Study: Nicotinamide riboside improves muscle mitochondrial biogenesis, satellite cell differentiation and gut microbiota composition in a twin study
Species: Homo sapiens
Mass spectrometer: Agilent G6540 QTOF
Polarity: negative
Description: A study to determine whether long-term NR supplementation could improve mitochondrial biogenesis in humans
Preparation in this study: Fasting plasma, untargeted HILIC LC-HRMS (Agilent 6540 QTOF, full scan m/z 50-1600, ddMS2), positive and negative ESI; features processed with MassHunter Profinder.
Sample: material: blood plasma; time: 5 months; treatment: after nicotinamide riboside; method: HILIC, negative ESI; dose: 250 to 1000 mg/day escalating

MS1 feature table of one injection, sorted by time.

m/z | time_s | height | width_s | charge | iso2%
641.000 | 673 | 1.6e3 | 12 | - | -
771.003 | 673 | 1.6e3 | 33 | - | -
520.999 | 673 | 1.5e3 | 5 | - | -
559.001 | 673 | 1.4e3 | 9 | - | -
250.993 | 673 | 1.3e3 | 8 | - | -
428.995 | 673 | 1.5e3 | 10 | - | -
304.995 | 673 | 1.3e3 | 20 | - | -
246.983 | 673 | 1.2e3 | 8 | - | -
1035.008 | 673 | 1.1e3 | 23 | - | -
742.992 | 674 | 1.5e3 | 4 | 1 | -
534.997 | 674 | 1.5e3 | 29 | - | -
380.992 | 674 | 1.3e3 | 4 | - | -
789.004 | 674 | 1.1e3 | 29 | - | -
915.007 | 674 | 1.0e3 | 35 | - | -
935.008 | 674 | 1.0e3 | 9 | - | -
316.992 | 675 | 1.5e3 | 27 | - | -
837.005 | 675 | 1.4e3 | 41 | - | -
817.004 | 675 | 1.3e3 | 65 | - | -
821.007 | 675 | 1.2e3 | 12 | - | -
258.998 | 675 | 1.5e3 | 17 | - | -
729.000 | 675 | 1.5e3 | 37 | - | -
606.997 | 675 | 1.5e3 | 27 | - | -
542.995 | 675 | 1.4e3 | 23 | - | -
284.995 | 675 | 1.3e3 | 23 | - | -
995.003 | 675 | 1.1e3 | 29 | - | -
266.991 | 675 | 1.0e3 | 12 | - | -
701.002 | 676 | 1.6e3 | 54 | - | -
767.005 | 676 | 1.4e3 | 26 | - | -
278.991 | 676 | 1.2e3 | 28 | - | -
951.017 | 676 | 1.0e3 | 5 | - | -
651.000 | 676 | 1.6e3 | 40 | - | -
719.001 | 676 | 1.4e3 | 42 | - | -
760.997 | 676 | 1.3e3 | 7 | - | -
404.992 | 676 | 1.3e3 | 9 | - | -
675.001 | 676 | 1.3e3 | 20 | - | -
697.005 | 676 | 1.2e3 | 9 | - | -
272.997 | 676 | 1.2e3 | 6 | - | -
310.996 | 676 | 1.1e3 | 8 | - | -
680.999 | 677 | 1.5e3 | 45 | - | -
813.003 | 677 | 1.3e3 | 91 | - | -
286.989 | 677 | 1.3e3 | 7 | - | -
298.998 | 677 | 1.2e3 | 5 | - | -
917.000 | 677 | 1.0e3 | 6 | - | -
755.003 | 678 | 1.5e3 | 31 | - | -
654.999 | 678 | 1.5e3 | 40 | - | -
855.004 | 678 | 1.2e3 | 31 | - | -
835.005 | 678 | 1.1e3 | 32 | - | -
1015.005 | 678 | 1.0e3 | 59 | - | -
600.998 | 678 | 1.6e3 | 33 | - | -
250.995 | 678 | 1.5e3 | 10 | - | -
763.003 | 678 | 1.5e3 | 21 | - | -
863.005 | 678 | 1.2e3 | 45 | - | -
897.005 | 678 | 1.1e3 | 30 | - | -
282.996 | 678 | 1.1e3 | 22 | - | -
320.995 | 679 | 1.5e3 | 26 | - | -
696.998 | 679 | 1.4e3 | 33 | - | -
751.004 | 679 | 1.4e3 | 51 | - | -
801.003 | 679 | 1.4e3 | 85 | - | -
827.002 | 679 | 1.3e3 | 52 | - | -
823.004 | 679 | 1.2e3 | 37 | - | -
328.993 | 679 | 1.2e3 | 10 | - | -
563.002 | 679 | 1.6e3 | 20 | - | -
674.995 | 679 | 1.6e3 | 14 | - | -
414.999 | 679 | 1.5e3 | 14 | - | -
364.997 | 679 | 1.4e3 | 9 | - | -
304.993 | 679 | 1.3e3 | 5 | - | -
328.997 | 679 | 1.3e3 | 7 | - | -
881.003 | 679 | 1.2e3 | 34 | - | -
949.006 | 679 | 1.1e3 | 40 | - | -
1009.012 | 679 | 1.0e3 | 5 | - | -
633.000 | 680 | 1.6e3 | 17 | - | -
254.992 | 680 | 1.5e3 | 4 | - | -
798.999 | 680 | 1.4e3 | 19 | - | -
713.005 | 680 | 1.3e3 | 11 | 1 | -
590.991 | 680 | 1.2e3 | 8 | - | -
849.001 | 680 | 1.2e3 | 33 | - | -
933.008 | 680 | 1.0e3 | 48 | - | -
250.992 | 681 | 1.6e3 | 2 | - | -
663.000 | 681 | 1.6e3 | 50 | - | -
380.996 | 681 | 1.5e3 | 18 | - | -
582.993 | 681 | 1.5e3 | 2 | - | -
857.003 | 681 | 1.3e3 | 64 | - | -
819.005 | 681 | 1.3e3 | 29 | - | -
993.007 | 681 | 1.0e3 | 84 | - | -
975.005 | 681 | 1.0e3 | 53 | - | -
912.997 | 681 | 9.9e2 | 2 | - | -
236.981 | 681 | 1.5e3 | 9 | - | -
346.996 | 681 | 1.5e3 | 7 | - | -
298.996 | 681 | 1.4e3 | 21 | - | -
240.992 | 681 | 1.4e3 | 24 | - | -
925.012 | 681 | 1.0e3 | 5 | - | -
740.993 | 682 | 1.3e3 | 6 | - | -
224.994 | 682 | 1.0e3 | 15 | - | -
290.997 | 682 | 1.5e3 | 6 | - | -
352.996 | 682 | 1.5e3 | 7 | - | -
815.005 | 682 | 1.3e3 | 47 | - | -
905.005 | 682 | 1.2e3 | 31 | - | -
853.004 | 682 | 1.2e3 | 43 | - | -
919.006 | 682 | 1.1e3 | 46 | - | -
973.006 | 682 | 1.0e3 | 26 | - | -
260.995 | 682 | 1.0e3 | 21 | - | -
629.001 | 683 | 1.6e3 | 28 | - | -
602.998 | 683 | 1.5e3 | 36 | - | -
634.996 | 683 | 1.5e3 | 27 | - | -
839.003 | 683 | 1.4e3 | 34 | - | -
899.007 | 683 | 1.2e3 | 29 | - | -
943.003 | 683 | 1.1e3 | 14 | - | -
606.998 | 684 | 1.5e3 | 53 | - | -
871.006 | 684 | 1.2e3 | 61 | - | -
252.982 | 684 | 1.1e3 | 9 | - | -
930.997 | 684 | 1.1e3 | 7 | - | -
506.999 | 684 | 1.4e3 | 6 | - | -
388.998 | 685 | 1.5e3 | 6 | - | -
775.004 | 685 | 1.4e3 | 39 | - | -
891.004 | 685 | 1.2e3 | 48 | - | -
272.995 | 686 | 1.1e3 | 14 | - | -
274.991 | 686 | 1.5e3 | 9 | - | -
405.001 | 686 | 1.3e3 | 8 | - | -
412.999 | 686 | 1.3e3 | 6 | - | -
748.996 | 686 | 1.1e3 | 4 | - | -
1029.009 | 686 | 1.1e3 | 5 | - | -
709.001 | 687 | 1.5e3 | 46 | - | -
935.014 | 687 | 1.1e3 | 6 | - | -
328.990 | 687 | 1.0e3 | 7 | - | -
665.009 | 687 | 1.4e3 | 4 | - | -
795.001 | 687 | 1.4e3 | 67 | 1 | -
892.998 | 687 | 1.1e3 | 20 | - | -
913.009 | 687 | 1.1e3 | 8 | - | -
888.994 | 687 | 1.0e3 | 6 | - | -
822.999 | 688 | 1.2e3 | 4 | - | -
236.978 | 688 | 1.2e3 | 4 | - | -
827.011 | 688 | 1.2e3 | 11 | - | -
759.007 | 688 | 1.0e3 | 6 | - | -
914.996 | 688 | 1.0e3 | 4 | - | -
659.005 | 689 | 1.1e3 | 7 | - | -
959.021 | 689 | 9.9e2 | 5 | - | -
568.999 | 689 | 1.6e3 | 12 | - | -
370.996 | 689 | 1.6e3 | 35 | - | -
398.993 | 689 | 1.6e3 | 4 | - | -
641.004 | 689 | 1.3e3 | 10 | - | -
903.004 | 689 | 1.3e3 | 53 | - | -
216.992 | 689 | 1.0e3 | 24 | - | -
499.000 | 690 | 1.6e3 | 5 | - | -
312.991 | 690 | 1.5e3 | 39 | - | -
643.000 | 690 | 1.5e3 | 45 | - | -
404.994 | 690 | 1.4e3 | 11 | - | -
925.005 | 690 | 1.3e3 | 43 | - | -
672.995 | 690 | 1.4e3 | 6 | - | -
290.996 | 690 | 1.4e3 | 6 | - | -
278.989 | 690 | 1.3e3 | 50 | - | -
841.004 | 690 | 1.2e3 | 42 | - | -
897.002 | 690 | 1.1e3 | 12 | - | -
594.995 | 691 | 1.6e3 | 47 | - | -
675.004 | 691 | 1.4e3 | 14 | - | -
719.000 | 691 | 1.4e3 | 10 | - | -
739.003 | 691 | 1.4e3 | 12 | - | -
973.007 | 691 | 1.1e3 | 31 | - | -
310.990 | 691 | 1.1e3 | 6 | - | -
807.004 | 692 | 1.4e3 | 33 | - | -
328.997 | 692 | 1.4e3 | 10 | - | -
286.984 | 692 | 1.6e3 | 12 | - | -
240.991 | 692 | 1.3e3 | 10 | - | -
1023.011 | 692 | 1.0e3 | 19 | - | -
366.994 | 693 | 1.6e3 | 46 | - | -
859.004 | 693 | 1.2e3 | 51 | - | -
737.001 | 694 | 1.5e3 | 45 | - | -
247.000 | 694 | 1.4e3 | 9 | - | -
779.004 | 694 | 1.3e3 | 46 | - | -
981.009 | 694 | 1.1e3 | 30 | - | -
650.999 | 694 | 1.6e3 | 32 | - | -
628.999 | 694 | 1.6e3 | 20 | - | -
711.002 | 694 | 1.4e3 | 40 | - | -
528.992 | 694 | 1.4e3 | 3 | - | -
793.000 | 694 | 1.3e3 | 32 | - | -
246.982 | 694 | 1.2e3 | 6 | - | -
480.992 | 695 | 1.6e3 | 9 | - | -
378.994 | 695 | 1.5e3 | 17 | - | -
252.989 | 695 | 1.3e3 | 24 | - | -
688.990 | 695 | 1.2e3 | 5 | - | -
773.008 | 695 | 1.1e3 | 6 | - | -
955.006 | 695 | 9.9e2 | 61 | - | -
274.988 | 695 | 1.5e3 | 13 | - | -
931.006 | 695 | 1.2e3 | 66 | - | -
1013.004 | 695 | 1.1e3 | 14 | - | -
609.000 | 696 | 1.5e3 | 16 | - | -
364.991 | 696 | 1.5e3 | 18 | - | -
685.002 | 696 | 1.4e3 | 13 | - | -
775.006 | 696 | 1.4e3 | 24 | - | -
841.009 | 696 | 1.2e3 | 5 | - | -
951.005 | 696 | 1.0e3 | 56 | - | -
254.991 | 696 | 1.0e3 | 5 | - | -
1007.007 | 696 | 9.9e2 | 51 | - | -
765.002 | 697 | 1.5e3 | 63 | - | -
278.993 | 697 | 1.2e3 | 6 | - | -
346.993 | 697 | 1.6e3 | 29 | - | -
292.989 | 697 | 1.6e3 | 50 | - | -
486.998 | 697 | 1.5e3 | 25 | - | -
212.994 | 697 | 1.1e3 | 10 | - | -
494.994 | 698 | 1.5e3 | 17 | - | -
280.989 | 698 | 1.2e3 | 7 | - | -
861.005 | 698 | 1.2e3 | 51 | - | -
989.006 | 698 | 1.1e3 | 54 | - | -
258.995 | 698 | 1.1e3 | 4 | - | -
729.002 | 698 | 1.4e3 | 19 | - | -
899.000 | 698 | 1.1e3 | 10 | - | -
352.995 | 699 | 1.5e3 | 6 | - | -
725.001 | 699 | 1.4e3 | 75 | - | -
907.006 | 699 | 1.2e3 | 78 | - | -
901.005 | 699 | 1.2e3 | 52 | - | -
895.004 | 699 | 1.1e3 | 54 | - | -
913.011 | 699 | 1.0e3 | 9 | - | -
113.989 | 700 | 1.4e3 | 46 | - | -
987.009 | 700 | 1.1e3 | 46 | - | -
997.008 | 700 | 1.0e3 | 59 | - | -
334.990 | 700 | 1.6e3 | 4 | - | -
336.987 | 700 | 1.5e3 | 4 | - | -
398.996 | 700 | 1.5e3 | 17 | - | -
236.984 | 700 | 1.2e3 | 15 | - | -
783.004 | 700 | 1.2e3 | 56 | - | -
937.009 | 700 | 1.2e3 | 10 | - | -
851.002 | 700 | 1.2e3 | 59 | - | -
693.002 | 701 | 1.6e3 | 64 | - | -
787.002 | 701 | 1.6e3 | 67 | - | -
789.002 | 701 | 1.5e3 | 62 | - | -
847.003 | 701 | 1.4e3 | 76 | - | -
667.001 | 701 | 1.4e3 | 9 | - | -
304.993 | 701 | 1.2e3 | 16 | - | -
328.993 | 701 | 1.1e3 | 18 | - | -
753.008 | 701 | 1.1e3 | 5 | - | -
476.995 | 701 | 1.6e3 | 11 | - | -
360.990 | 701 | 1.3e3 | 6 | - | -
945.003 | 701 | 1.1e3 | 32 | - | -
825.003 | 702 | 1.5e3 | 48 | - | -
260.998 | 702 | 1.2e3 | 16 | - | -
839.011 | 702 | 1.2e3 | 6 | - | -
606.992 | 703 | 1.4e3 | 7 | - | -
320.997 | 703 | 1.4e3 | 5 | - | -
893.005 | 703 | 1.2e3 | 57 | - | -
182.989 | 703 | 1.1e3 | 46 | - | -
322.991 | 703 | 1.6e3 | 9 | - | -
240.993 | 704 | 1.4e3 | 8 | - | -
1057.011 | 704 | 1.3e3 | 6 | - | -
913.002 | 704 | 1.2e3 | 16 | - | -
380.992 | 705 | 1.5e3 | 22 | - | -
700.998 | 705 | 1.3e3 | 9 | - | -
879.004 | 705 | 1.3e3 | 61 | - | -
733.001 | 705 | 1.5e3 | 97 | - | -
298.998 | 705 | 1.1e3 | 4 | - | -
835.003 | 706 | 1.5e3 | 26 | - | -
797.001 | 706 | 1.3e3 | 75 | - | -
961.011 | 706 | 1.0e3 | 10 | - | -
556.995 | 706 | 1.6e3 | 25 | - | -
212.996 | 706 | 1.3e3 | 5 | - | -
282.995 | 706 | 1.3e3 | 9 | - | -
706.997 | 707 | 1.6e3 | 17 | - | -
266.990 | 707 | 1.4e3 | 48 | - | -
1025.010 | 707 | 1.0e3 | 26 | - | -
727.002 | 708 | 1.6e3 | 50 | - | -
280.985 | 708 | 1.4e3 | 6 | - | -
919.004 | 708 | 1.3e3 | 43 | - | -
464.999 | 708 | 1.6e3 | 3 | - | -
316.992 | 708 | 1.5e3 | 6 | - | -
666.995 | 708 | 1.4e3 | 10 | - | -
815.003 | 708 | 1.3e3 | 30 | - | -
767.006 | 708 | 1.3e3 | 4 | - | -
1043.009 | 708 | 1.0e3 | 34 | - | -
320.993 | 709 | 1.6e3 | 10 | - | -
284.995 | 709 | 1.5e3 | 28 | - | -
524.988 | 709 | 1.2e3 | 3 | - | -
1001.006 | 709 | 1.0e3 | 70 | - | -
240.990 | 709 | 1.4e3 | 12 | - | -
398.993 | 709 | 1.3e3 | 9 | - | -
935.001 | 709 | 1.0e3 | 23 | - | -
348.992 | 710 | 1.6e3 | 10 | - | -
620.998 | 710 | 1.5e3 | 21 | - | -
627.002 | 710 | 1.4e3 | 7 | - | -
881.005 | 710 | 1.3e3 | 37 | - | -
778.995 | 710 | 1.1e3 | 5 | - | -
929.006 | 710 | 1.1e3 | 70 | - | -
512.997 | 711 | 1.6e3 | 58 | - | -
883.004 | 711 | 1.6e3 | 61 | - | -
330.991 | 711 | 1.5e3 | 48 | - | -
288.996 | 711 | 1.5e3 | 32 | - | -
839.002 | 711 | 1.3e3 | 26 | - | -
304.997 | 711 | 1.3e3 | 6 | - | -
869.003 | 711 | 1.3e3 | 50 | - | -
898.999 | 711 | 1.1e3 | 7 | - | -
947.006 | 711 | 1.1e3 | 79 | - | -
464.994 | 712 | 1.4e3 | 5 | - | -
291.005 | 712 | 1.4e3 | 3 | - | -
894.997 | 712 | 9.9e2 | 16 | - | -
404.995 | 712 | 1.6e3 | 44 | - | -
444.992 | 712 | 1.6e3 | 17 | - | -
704.998 | 712 | 1.5e3 | 42 | - | -
855.002 | 713 | 1.3e3 | 30 | - | -
756.999 | 713 | 1.3e3 | 70 | - | -
739.004 | 713 | 1.3e3 | 24 | - | -
290.996 | 713 | 1.1e3 | 7 | - | -
364.989 | 714 | 1.6e3 | 7 | - | -
250.995 | 714 | 1.6e3 | 32 | - | -
242.989 | 714 | 1.4e3 | 56 | - | -
236.980 | 714 | 1.3e3 | 20 | - | -
494.996 | 714 | 1.5e3 | 17 | - | -
421.000 | 715 | 1.5e3 | 6 | - | -
923.006 | 715 | 1.4e3 | 50 | - | -
877.005 | 715 | 1.3e3 | 26 | - | -
286.991 | 716 | 1.4e3 | 6 | - | -
240.991 | 716 | 1.3e3 | 4 | - | -
905.001 | 716 | 1.1e3 | 32 | - | -
991.008 | 716 | 1.0e3 | 46 | - | -
398.997 | 716 | 1.4e3 | 6 | - | -
465.000 | 716 | 1.4e3 | 6 | - | -
837.001 | 716 | 1.2e3 | 35 | - | -
809.008 | 716 | 1.2e3 | 7 | - | -
754.998 | 716 | 1.1e3 | 4 | - | -
378.994 | 717 | 1.6e3 | 8 | - | -
328.991 | 717 | 1.3e3 | 4 | - | -
670.996 | 717 | 1.3e3 | 8 | - | -
899.008 | 717 | 1.1e3 | 37 | - | -
964.999 | 717 | 1.1e3 | 12 | - | -
613.002 | 717 | 1.6e3 | 10 | - | -
438.992 | 717 | 1.6e3 | 15 | - | -
474.999 | 717 | 1.6e3 | 6 | - | -
518.992 | 717 | 1.5e3 | 24 | - | -
642.995 | 718 | 1.5e3 | 4 | - | -
513.001 | 718 | 1.5e3 | 4 | - | -
668.995 | 718 | 1.4e3 | 6 | - | -
370.992 | 718 | 1.4e3 | 9 | - | -
304.991 | 718 | 1.4e3 | 6 | - | -
871.003 | 718 | 1.2e3 | 25 | - | -
222.999 | 718 | 1.1e3 | 20 | - | -
270.997 | 718 | 9.9e2 | 7 | - | -
234.985 | 718 | 9.9e2 | 6 | - | -
492.996 | 719 | 1.6e3 | 61 | - | -
283.000 | 719 | 1.4e3 | 7 | - | -
805.002 | 719 | 1.4e3 | 72 | - | -
825.004 | 719 | 1.2e3 | 20 | - | -
855.010 | 719 | 1.2e3 | 6 | - | -
886.997 | 719 | 1.1e3 | 7 | - | -
274.989 | 719 | 1.4e3 | 5 | - | -
757.004 | 720 | 1.5e3 | 9 | - | -
280.987 | 720 | 1.4e3 | 13 | - | -
843.002 | 720 | 1.3e3 | 12 | - | -
903.010 | 720 | 1.3e3 | 25 | - | -
338.998 | 720 | 1.6e3 | 3 | - | -
328.997 | 720 | 1.4e3 | 5 | - | -
310.994 | 720 | 1.2e3 | 46 | - | -
792.998 | 720 | 1.1e3 | 7 | - | -
595.002 | 721 | 1.6e3 | 9 | - | -
286.985 | 721 | 1.6e3 | 12 | - | -
246.998 | 722 | 1.6e3 | 3 | - | -
611.000 | 723 | 1.5e3 | 2 | - | -
402.998 | 723 | 1.5e3 | 6 | - | -
1049.015 | 723 | 9.8e2 | 20 | - | -
354.997 | 723 | 1.5e3 | 6 | - | -
852.999 | 723 | 1.2e3 | 10 | - | -
652.992 | 724 | 1.5e3 | 7 | - | -
262.993 | 724 | 1.5e3 | 34 | - | -
528.995 | 725 | 1.6e3 | 14 | - | -
751.002 | 725 | 1.4e3 | 45 | - | -
887.006 | 725 | 1.3e3 | 75 | - | -
284.995 | 725 | 1.2e3 | 7 | - | -
92.007 | 725 | 1.0e3 | 11 | - | -
662.995 | 725 | 1.3e3 | 9 | - | -
959.003 | 725 | 1.2e3 | 16 | - | -
176.998 | 725 | 1.1e3 | 83 | - | -
474.993 | 726 | 1.6e3 | 31 | - | -
304.993 | 726 | 1.6e3 | 5 | - | -
328.991 | 726 | 1.3e3 | 9 | - | -
208.985 | 726 | 1.2e3 | 11 | - | -
658.998 | 727 | 1.6e3 | 68 | - | -
286.989 | 727 | 1.5e3 | 8 | - | -
346.992 | 727 | 1.4e3 | 9 | - | -
874.997 | 727 | 1.1e3 | 6 | - | -
773.002 | 728 | 1.5e3 | 57 | - | -
542.997 | 728 | 1.4e3 | 16 | - | -
240.992 | 728 | 1.3e3 | 9 | - | -
274.987 | 728 | 1.2e3 | 6 | - | -
845.009 | 728 | 1.2e3 | 5 | - | -
322.998 | 728 | 1.5e3 | 5 | - | -
739.004 | 728 | 1.4e3 | 9 | - | -
398.992 | 728 | 1.3e3 | 12 | - | -
290.998 | 728 | 1.3e3 | 12 | - | -
288.995 | 728 | 1.1e3 | 8 | - | -
894.992 | 728 | 1.1e3 | 6 | - | -
1041.011 | 728 | 1.0e3 | 17 | - | -
911.005 | 728 | 1.0e3 | 52 | - | -
687.004 | 729 | 1.5e3 | 4 | - | -
626.997 | 729 | 1.4e3 | 18 | - | -
659.010 | 729 | 1.4e3 | 5 | - | -
282.995 | 729 | 1.2e3 | 13 | - | -
905.013 | 729 | 1.0e3 | 9 | - | -
278.992 | 730 | 1.5e3 | 7 | - | -
649.005 | 730 | 1.2e3 | 5 | - | -
292.990 | 730 | 1.6e3 | 6 | - | -
497.002 | 730 | 1.6e3 | 5 | - | -
853.011 | 730 | 1.2e3 | 7 | - | -
1021.007 | 730 | 1.1e3 | 17 | - | -
364.995 | 731 | 1.6e3 | 33 | - | -
510.995 | 731 | 1.6e3 | 12 | - | -
